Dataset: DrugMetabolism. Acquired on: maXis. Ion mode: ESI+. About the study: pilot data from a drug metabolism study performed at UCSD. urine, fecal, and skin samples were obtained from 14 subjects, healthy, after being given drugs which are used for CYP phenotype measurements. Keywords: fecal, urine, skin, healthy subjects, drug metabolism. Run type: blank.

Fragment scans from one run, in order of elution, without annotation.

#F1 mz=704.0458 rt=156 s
-----
702.087   0.062
695.908   0.062
686.904   0.033
679.987   0.054
663.031   0.053
645.992   0.035
645.017   0.234
644.011   1.000
643.943   0.043
642.778   0.033
602.032   0.101
582.008   0.047
565.128   0.086
560.818   0.045
541.606   0.049
540.776   0.033
520.805   0.039
506.972   0.045
492.684   0.086
448.842   0.064
446.795   0.068
-----

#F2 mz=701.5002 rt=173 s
-----
701.490   0.260
645.013   0.039
644.010   1.000
612.931   0.025
596.899   0.045
583.865   0.037
572.859   0.028
558.958   0.040
556.862   0.028
555.751   0.044
550.014   0.021
507.097   0.027
490.900   0.043
486.828   0.037
474.893   0.037
462.898   0.031
409.879   0.033
387.901   0.040
379.844   0.032
369.738   0.021
363.172   0.032
311.012   0.036
304.994   0.069
149.023   0.039
80.947   0.028
-----

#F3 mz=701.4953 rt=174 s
-----
701.495   0.335
674.991   0.030
648.836   0.030
648.674   0.015
646.687   0.024
645.325   0.021
645.022   0.142
644.007   1.000
640.771   0.024
637.762   0.016
635.323   0.027
630.812   0.026
622.039   0.030
616.646   0.021
615.962   0.031
599.236   0.029
591.801   0.033
565.773   0.019
523.231   0.024
520.913   0.025
510.833   0.023
470.935   0.023
448.905   0.037
438.112   0.030
384.843   0.030
305.937   0.029
-----

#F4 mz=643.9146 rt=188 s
-----
643.906   0.510
631.039   0.755
618.888   0.347
604.872   0.775
602.032   0.408
590.992   0.510
575.008   0.980
573.789   0.449
565.169   0.755
554.835   0.367
526.259   0.510
520.940   0.429
509.789   0.408
490.891   0.408
468.859   0.408
450.026   0.388
355.115   0.551
340.880   0.449
311.821   0.469
308.760   0.531
252.894   0.653
240.124   1.000
179.034   0.510
-----

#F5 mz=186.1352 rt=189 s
-----
182.123   0.059
181.126   0.417
164.098   0.085
163.115   1.000
145.105   0.279
143.997   0.091
127.091   0.094
125.984   0.050
117.071   0.088
89.038   0.106
84.934   0.070
-----

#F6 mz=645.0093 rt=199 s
-----
645.007   1.000
643.061   0.126
642.301   0.215
624.963   0.288
608.954   0.126
602.984   0.173
601.034   0.126
586.835   0.215
584.933   0.168
558.888   0.131
553.435   0.152
543.131   0.162
542.793   0.120
524.964   0.236
486.803   0.178
482.779   0.183
462.738   0.204
458.857   0.084
419.810   0.115
393.970   0.173
256.972   0.168
160.926   0.126
146.093   0.220
83.019   0.094
82.943   0.141
-----

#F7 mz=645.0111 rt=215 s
-----
645.019   1.000
643.372   0.226
641.394   0.183
641.220   0.172
624.032   0.516
603.819   0.194
598.951   0.280
587.829   0.247
584.940   0.226
564.951   0.355
564.771   0.323
563.135   0.344
558.865   0.226
549.016   0.194
548.048   0.398
548.009   0.355
522.805   0.387
520.837   0.366
473.979   0.323
470.983   0.570
464.853   0.226
455.010   0.301
420.871   0.290
276.993   0.323
270.978   0.323
238.983   0.419
-----

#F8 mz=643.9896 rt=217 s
-----
636.498   0.281
630.343   0.422
617.999   0.500
604.745   0.265
602.993   0.250
591.833   0.375
586.861   0.312
578.867   0.359
575.714   0.422
564.991   0.297
556.997   0.625
543.717   0.265
542.873   0.437
540.832   0.344
522.838   0.422
484.715   0.625
449.848   0.515
446.789   0.312
440.891   0.328
407.908   0.672
406.843   0.422
380.881   0.281
361.080   0.718
304.895   0.406
274.889   0.594
271.123   0.562
250.184   1.000
236.938   0.469
-----

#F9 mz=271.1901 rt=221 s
-----
271.187   1.000
256.259   0.249
253.177   0.172
252.202   0.122
225.186   0.104
179.014   0.149
135.002   0.086
-----

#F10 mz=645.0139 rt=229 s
-----
645.015   1.000
642.992   0.344
637.010   0.375
623.510   0.422
606.034   0.375
602.492   0.313
599.012   0.297
587.320   0.344
587.014   0.422
585.271   0.250
528.819   0.438
519.028   0.375
514.098   0.485
498.920   0.485
448.699   0.485
447.133   0.266
443.002   0.547
418.879   0.375
417.877   0.531
384.870   0.500
376.946   0.500
359.929   0.422
341.132   0.313
300.951   0.438
255.873   0.344
251.164   0.719
188.913   0.547
-----

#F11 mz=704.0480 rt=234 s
-----
701.326   0.061
677.971   0.049
655.816   0.058
647.022   0.081
645.005   0.211
644.016   1.000
643.847   0.098
643.042   0.055
636.987   0.061
631.023   0.136
621.033   0.055
620.687   0.052
562.799   0.064
559.868   0.101
552.900   0.069
546.937   0.055
524.678   0.049
502.935   0.101
440.808   0.049
433.761   0.069
388.036   0.066
368.755   0.133
355.202   0.072
332.077   0.072
320.786   0.084
149.019   0.124
118.996   0.092
80.944   0.046
-----

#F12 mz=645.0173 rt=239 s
-----
630.999   0.500
629.746   0.544
601.088   0.478
597.978   0.805
596.968   0.370
584.713   0.718
583.764   0.522
578.848   0.609
577.974   0.609
558.858   0.370
554.844   0.500
550.759   0.348
545.996   0.869
532.742   0.739
532.257   0.435
531.003   0.522
528.896   0.348
524.781   0.631
509.014   1.000
479.026   0.587
478.927   0.609
444.783   0.696
411.914   0.913
395.845   0.391
390.917   0.544
342.829   0.739
336.895   0.544
322.792   0.587
-----

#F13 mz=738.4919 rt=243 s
-----
712.904   0.066
703.985   0.062
697.986   0.052
673.014   0.082
655.017   0.082
654.837   0.072
637.916   0.069
606.957   0.121
520.758   0.066
514.768   0.056
453.162   0.085
438.311   0.052
438.181   0.131
437.193   1.000
321.242   0.121
231.993   0.105
-----

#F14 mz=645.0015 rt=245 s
-----
643.006   0.898
641.920   0.564
615.245   0.513
599.721   0.539
597.728   1.000
583.006   0.487
580.147   0.693
562.710   0.513
560.827   0.718
559.753   0.616
538.771   0.667
527.080   0.436
477.059   0.898
466.775   0.513
466.664   0.410
448.810   1.000
440.884   0.564
437.758   0.795
404.884   0.641
395.792   0.564
382.829   0.667
304.827   0.949
281.169   0.641
246.900   0.410
176.869   0.923
136.988   0.667
-----

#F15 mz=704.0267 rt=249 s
-----
678.672   0.063
667.051   0.129
662.742   0.053
646.008   0.225
645.043   0.089
645.010   0.073
644.017   1.000
642.788   0.099
611.264   0.119
606.958   0.053
603.016   0.109
592.951   0.093
587.691   0.060
586.857   0.106
504.850   0.070
480.902   0.106
476.801   0.096
440.892   0.156
426.936   0.149
419.181   0.099
398.721   0.053
375.915   0.053
347.107   0.060
342.949   0.096
324.100   0.086
135.008   0.132
-----

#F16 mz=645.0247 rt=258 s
-----
642.963   0.683
593.040   0.439
589.102   0.659
582.712   0.390
555.360   0.756
524.707   1.000
510.076   0.659
457.811   0.512
454.990   0.586
405.117   0.415
403.885   0.561
361.182   0.586
335.082   0.976
-----

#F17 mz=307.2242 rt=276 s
-----
307.224   1.000
291.234   0.167
284.193   0.102
273.230   0.082
265.821   0.140
225.917   0.067
204.893   0.096
180.154   0.079
119.085   0.099
-----

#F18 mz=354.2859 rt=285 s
-----
352.206   0.055
333.295   0.076
332.299   0.240
331.307   1.000
330.759   0.076
329.296   0.057
327.181   0.052
325.862   0.068
324.322   0.055
319.030   0.142
313.286   0.197
300.086   0.093
295.224   0.049
265.237   0.068
238.101   0.096
230.140   0.066
187.097   0.057
131.073   0.107
127.091   0.057
119.091   0.082
111.119   0.126
102.995   0.079
101.042   0.093
99.065   0.052
96.020   0.074
77.020   0.085
77.005   0.148
-----

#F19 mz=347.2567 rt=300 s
-----
347.256   1.000
331.172   0.113
325.795   0.054
279.017   0.090
213.007   0.079
202.141   0.104
176.953   0.062
135.080   0.068
123.013   0.082
112.100   0.059
-----

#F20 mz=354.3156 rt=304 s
-----
354.317   0.394
350.318   0.058
334.270   0.065
333.931   0.053
332.303   0.225
331.301   1.000
313.291   0.307
310.352   0.053
308.300   0.080
295.277   0.053
270.002   0.085
253.297   0.109
237.086   0.135
188.106   0.039
147.091   0.077
146.994   0.068
129.066   0.041
121.067   0.101
118.070   0.063
101.039   0.082
99.079   0.085
99.060   0.135
97.099   0.099
85.045   0.111
77.008   0.106
-----

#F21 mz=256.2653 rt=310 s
-----
256.266   1.000
251.866   0.055
245.953   0.067
233.907   0.111
215.004   0.036
213.967   0.088
192.002   0.042
141.984   0.124
141.964   0.069
130.123   0.063
-----

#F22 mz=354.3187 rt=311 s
-----
354.319   1.000
350.320   0.076
349.308   0.199
338.342   0.089
335.311   0.076
335.284   0.080
332.323   0.069
331.302   0.817
317.325   0.073
315.281   0.071
313.295   0.220
295.284   0.302
295.231   0.085
239.217   0.069
132.983   0.082
131.089   0.222
129.071   0.183
123.121   0.089
117.073   0.133
113.078   0.121
104.939   0.066
101.040   0.080
100.125   0.069
95.029   0.092
90.975   0.114
78.981   0.073
77.004   0.254
75.023   0.076
-----

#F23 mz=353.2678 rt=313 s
-----
353.270   0.703
349.326   0.117
349.282   0.046
336.310   0.056
334.738   0.060
333.305   0.075
332.306   0.075
332.051   0.054
331.303   1.000
315.293   0.046
313.294   0.282
303.273   0.049
296.289   0.049
295.283   0.046
251.275   0.060
184.882   0.042
153.953   0.042
147.084   0.173
113.076   0.050
113.060   0.052
111.061   0.042
105.051   0.046
103.056   0.049
99.060   0.056
97.101   0.063
97.046   0.049
95.015   0.049
77.004   0.088
-----

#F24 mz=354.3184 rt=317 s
-----
354.319   0.259
352.346   0.048
349.315   0.104
333.296   0.050
332.305   0.151
331.305   1.000
319.301   0.066
313.294   0.158
303.276   0.049
295.285   0.063
271.099   0.049
194.195   0.062
185.155   0.069
178.170   0.048
167.181   0.048
162.007   0.055
151.113   0.060
147.082   0.116
145.105   0.119
131.085   0.174
129.073   0.088
125.129   0.049
117.076   0.056
113.076   0.099
103.061   0.074
95.096   0.049
95.013   0.046
77.005   0.132
-----

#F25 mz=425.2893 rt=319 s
-----
425.288   1.000
398.234   0.078
335.798   0.084
326.830   0.052
323.815   0.072
317.040   0.112
284.808   0.092
219.929   0.052
216.899   0.046
186.949   0.118
137.060   0.095
96.040   0.112
82.945   0.118
-----

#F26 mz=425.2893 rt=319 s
-----
425.292   1.000
423.205   0.060
422.337   0.052
405.321   0.068
391.211   0.052
385.757   0.058
381.316   0.048
377.335   0.052
363.291   0.054
350.955   0.052
345.803   0.071
300.814   0.054
296.912   0.077
256.901   0.071
184.944   0.062
184.884   0.064
123.039   0.077
97.034   0.079
80.941   0.054
-----

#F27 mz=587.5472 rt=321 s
-----
585.250   0.836
585.067   0.454
558.000   0.418
519.274   0.527
518.329   0.436
506.167   0.418
471.364   0.327
439.676   0.546
393.980   0.400
388.864   0.564
387.066   0.854
369.297   0.309
360.754   0.382
352.946   0.436
337.110   0.454
331.148   0.436
307.832   0.400
300.155   1.000
299.138   0.418
293.207   0.400
285.135   0.418
282.891   0.618
261.974   0.363
259.856   0.327
242.845   0.345
235.970   0.436
218.135   0.673
144.079   0.727
-----

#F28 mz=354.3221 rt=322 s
-----
354.324   0.497
349.318   0.240
335.020   0.061
332.315   0.329
331.305   1.000
330.321   0.069
314.299   0.227
313.295   0.221
295.285   0.116
283.242   0.066
265.256   0.075
260.900   0.099
221.226   0.113
195.208   0.080
193.156   0.141
184.897   0.075
159.116   0.099
155.144   0.091
155.050   0.097
147.084   0.066
143.089   0.088
130.053   0.064
129.076   0.215
129.048   0.069
107.051   0.099
101.041   0.083
99.062   0.163
77.003   0.221
-----

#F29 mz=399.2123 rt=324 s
-----
399.216   1.000
397.300   0.150
383.321   0.058
382.324   0.058
379.314   0.128
376.299   0.111
369.267   0.075
361.312   0.067
360.754   0.081
355.281   0.061
342.788   0.108
336.985   0.075
334.286   0.089
333.081   0.069
317.835   0.108
295.220   0.075
278.835   0.069
244.836   0.086
232.871   0.089
227.112   0.078
216.927   0.103
203.051   0.064
198.047   0.067
196.868   0.083
165.928   0.117
137.095   0.089
117.957   0.133
83.019   0.064
-----

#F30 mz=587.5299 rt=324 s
-----
584.587   0.763
584.485   0.658
583.275   0.579
567.436   0.579
548.144   0.684
544.974   0.553
543.931   0.553
529.139   0.500
508.160   0.868
504.656   0.474
471.785   0.421
428.335   0.579
412.959   0.448
384.858   0.579
320.807   0.605
311.255   0.553
258.815   0.448
257.022   0.895
254.818   0.711
239.096   0.684
205.949   1.000
184.893   0.684
-----

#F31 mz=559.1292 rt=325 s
-----
559.134   1.000
557.513   0.037
556.462   0.065
515.251   0.034
433.221   0.042
400.728   0.040
394.729   0.033
374.099   0.063
373.103   0.080
357.058   0.039
356.065   0.033
355.026   0.040
342.775   0.042
336.224   0.048
323.245   0.048
322.822   0.037
314.172   0.034
301.212   0.040
299.091   0.034
285.006   0.043
237.114   0.048
226.955   0.030
225.063   0.042
221.003   0.037
184.887   0.039
133.060   0.030
125.077   0.035
81.040   0.043
-----

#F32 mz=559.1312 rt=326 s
-----
559.131   1.000
557.558   0.024
557.389   0.044
553.579   0.030
540.414   0.027
533.257   0.046
498.323   0.047
473.358   0.026
458.322   0.034
433.127   0.028
426.984   0.027
389.982   0.057
374.093   0.082
373.101   0.036
372.104   0.091
349.128   0.026
344.719   0.025
301.211   0.048
290.078   0.025
286.010   0.041
281.298   0.027
257.251   0.048
226.059   0.030
224.783   0.040
218.072   0.031
167.055   0.027
133.045   0.032
80.946   0.039
-----

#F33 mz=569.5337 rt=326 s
-----
569.533   1.000
567.861   0.067
567.567   0.076
567.459   0.045
566.594   0.049
566.548   0.042
552.526   0.038
551.516   0.058
543.728   0.037
536.344   0.039
509.318   0.037
490.012   0.038
476.376   0.038
441.375   0.043
399.137   0.042
393.290   0.048
368.348   0.038
335.224   0.045
333.202   0.037
317.252   0.077
310.313   0.037
301.313   0.045
300.358   0.049
296.285   0.038
285.853   0.042
284.813   0.046
167.180   0.035
156.983   0.048
-----

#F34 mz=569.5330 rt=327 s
-----
569.530   1.000
567.576   0.117
566.638   0.125
566.568   0.164
552.524   0.069
513.761   0.048
511.233   0.062
503.985   0.048
501.892   0.051
445.214   0.057
424.699   0.058
372.004   0.048
329.363   0.078
327.339   0.048
321.247   0.046
318.261   0.051
313.286   0.053
312.336   0.062
310.334   0.092
309.336   0.074
283.301   0.046
253.237   0.055
220.837   0.092
211.053   0.044
203.140   0.044
186.991   0.046
171.082   0.065
139.148   0.057
-----

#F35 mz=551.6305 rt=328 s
-----
549.571   0.711
527.893   0.622
467.400   0.445
461.117   0.955
437.193   0.734
431.072   0.533
381.229   0.622
373.199   0.600
368.772   0.467
365.110   0.400
353.286   0.845
348.795   0.600
333.309   0.489
318.251   0.533
299.367   1.000
286.857   0.422
284.121   0.667
242.847   0.622
222.817   0.489
211.092   0.667
151.033   0.711
109.061   0.800
85.100   0.889
80.945   0.578
-----

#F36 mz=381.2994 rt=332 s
-----
381.301   1.000
379.285   0.110
367.772   0.030
365.279   0.024
338.339   0.063
298.860   0.046
285.144   0.039
282.786   0.032
269.176   0.034
265.245   0.035
263.099   0.039
255.723   0.040
247.076   0.044
197.249   0.021
139.109   0.021
-----

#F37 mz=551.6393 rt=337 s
-----
549.418   0.427
549.213   0.227
513.301   0.347
509.289   0.307
387.455   0.333
382.733   0.280
381.299   0.533
371.073   0.320
362.834   0.320
344.788   0.293
323.203   0.387
300.803   0.293
300.268   0.280
284.815   0.493
274.156   0.360
190.902   0.467
82.941   1.000
-----

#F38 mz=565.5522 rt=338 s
-----
563.371   0.169
562.562   0.186
562.383   0.238
539.125   0.285
524.160   0.134
523.069   0.140
523.000   0.145
512.327   0.128
427.800   0.145
427.303   0.145
383.947   0.244
365.261   0.203
361.955   0.134
331.299   0.238
330.345   0.192
327.333   0.733
312.330   0.256
311.309   0.250
310.308   0.819
309.331   0.640
299.306   0.854
290.834   0.244
282.280   1.000
281.296   0.494
281.134   0.151
219.024   0.186
169.051   0.163
162.902   0.163
-----

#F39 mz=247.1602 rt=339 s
-----
217.886   0.060
212.144   0.083
207.145   0.126
206.144   0.139
200.200   0.091
190.119   0.050
166.126   0.106
148.085   0.073
125.088   0.166
124.087   1.000
124.061   0.086
119.960   0.081
107.958   0.076
80.944   0.073
-----

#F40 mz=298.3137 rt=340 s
-----
298.313   1.000
274.901   0.084
273.904   0.046
261.048   0.108
256.913   0.060
233.900   0.067
216.861   0.082
209.163   0.058
193.151   0.055
182.898   0.046
158.116   0.099
117.953   0.053
93.036   0.053
-----

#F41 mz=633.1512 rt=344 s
-----
633.152   1.000
631.437   0.040
588.898   0.029
534.201   0.038
516.178   0.032
472.023   0.039
445.095   0.042
417.760   0.036
397.760   0.032
382.821   0.031
373.097   0.071
372.100   0.045
371.128   0.034
370.182   0.027
360.031   0.041
358.069   0.038
356.040   0.040
343.226   0.027
343.018   0.033
300.071   0.042
299.088   0.046
285.817   0.040
225.066   0.055
224.065   0.040
223.073   0.068
207.034   0.058
184.885   0.027
138.891   0.032
-----

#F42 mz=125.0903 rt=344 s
-----
125.092   0.622
116.971   0.351
115.965   0.270
83.057   1.000
-----

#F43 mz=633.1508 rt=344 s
-----
633.149   1.000
630.603   0.017
630.454   0.017
614.038   0.020
467.102   0.017
448.124   0.025
447.106   0.017
384.020   0.017
375.100   0.026
373.100   0.095
372.101   0.031
370.344   0.016
361.165   0.027
357.071   0.044
356.073   0.059
355.067   0.023
303.058   0.029
299.073   0.023
285.007   0.026
282.041   0.016
272.995   0.017
267.022   0.020
234.976   0.018
226.064   0.023
223.065   0.058
209.016   0.017
184.072   0.019
119.954   0.026
-----

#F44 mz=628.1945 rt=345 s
-----
625.045   0.093
447.124   0.110
446.118   0.093
445.119   0.308
433.471   0.093
429.089   0.161
373.098   0.225
372.102   0.391
371.102   1.000
359.025   0.227
357.069   0.105
356.088   0.154
355.069   0.958
342.131   0.100
342.013   0.108
303.016   0.083
300.064   0.108
298.080   0.088
297.085   0.198
285.013   0.191
281.048   0.110
276.990   0.083
269.983   0.090
266.951   0.090
225.048   0.181
223.063   0.509
207.035   0.144
137.007   0.088
-----

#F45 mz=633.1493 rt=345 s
-----
633.152   1.000
596.137   0.027
595.173   0.028
575.385   0.029
563.083   0.028
557.528   0.027
463.268   0.039
450.091   0.028
447.150   0.030
447.115   0.039
433.084   0.024
413.095   0.027
377.238   0.024
373.097   0.029
357.074   0.058
356.076   0.029
331.226   0.021
300.030   0.028
297.084   0.028
283.272   0.025
283.059   0.025
282.927   0.025
275.889   0.027
251.133   0.021
225.068   0.037
223.066   0.056
207.030   0.029
184.890   0.056
-----

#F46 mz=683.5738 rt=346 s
-----
681.437   0.084
681.326   0.073
651.214   0.122
642.213   0.077
637.093   0.060
634.178   0.075
612.825   0.071
565.374   0.060
562.597   0.084
537.236   0.064
524.989   0.060
515.414   0.064
482.957   0.062
430.034   0.069
401.130   0.069
368.299   0.060
358.771   0.095
354.298   0.224
353.286   1.000
353.226   0.073
353.191   0.077
329.238   0.091
251.133   0.071
242.844   0.071
208.887   0.066
207.142   0.064
198.862   0.071
175.129   0.113
-----

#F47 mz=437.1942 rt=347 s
-----
437.195   1.000
435.330   0.038
304.995   0.124
300.104   0.060
249.075   0.077
235.170   0.049
196.972   0.060
184.133   0.081
183.074   0.064
148.991   0.045
132.988   0.083
-----

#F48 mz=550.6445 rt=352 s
-----
548.618   0.667
506.841   0.510
495.408   0.392
494.910   0.490
490.692   0.510
489.415   0.529
465.290   0.333
437.180   0.392
436.863   0.431
393.301   0.392
353.232   0.921
319.147   0.569
299.350   1.000
298.349   0.823
289.001   0.725
284.931   0.314
279.199   0.588
244.843   0.647
233.027   0.451
226.951   0.765
218.923   0.569
198.873   0.569
190.905   0.353
151.962   0.647
151.083   0.569
121.098   0.706
82.944   0.823
-----

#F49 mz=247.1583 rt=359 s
-----
228.234   0.054
223.879   0.056
206.138   0.117
184.978   0.061
165.112   0.097
162.980   0.072
148.087   0.153
125.090   0.191
124.087   1.000
80.946   0.108
-----

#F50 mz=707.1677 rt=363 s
-----
707.169   1.000
644.000   0.016
622.567   0.018
622.025   0.016
613.479   0.014
603.062   0.018
587.552   0.014
559.513   0.035
494.912   0.019
434.080   0.014
432.087   0.014
431.082   0.021
427.164   0.016
415.035   0.014
373.113   0.016
358.073   0.019
357.064   0.063
355.070   0.059
348.874   0.014
342.105   0.016
342.021   0.016
283.047   0.014
267.000   0.014
251.131   0.014
231.973   0.022
225.045   0.021
224.068   0.019
223.066   0.048
-----

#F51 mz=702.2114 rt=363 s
-----
565.373   0.114
561.526   0.111
545.365   0.121
489.066   0.108
447.115   0.114
445.126   0.350
431.086   0.111
429.084   0.261
419.955   0.121
373.095   0.320
372.100   0.294
371.102   1.000
366.786   0.150
359.027   0.314
357.074   0.268
356.066   0.268
355.069   0.595
343.043   0.105
298.081   0.105
297.086   0.209
283.119   0.108
281.049   0.500
267.016   0.137
224.065   0.131
223.066   0.212
207.030   0.114
187.005   0.127
80.945   0.196
-----
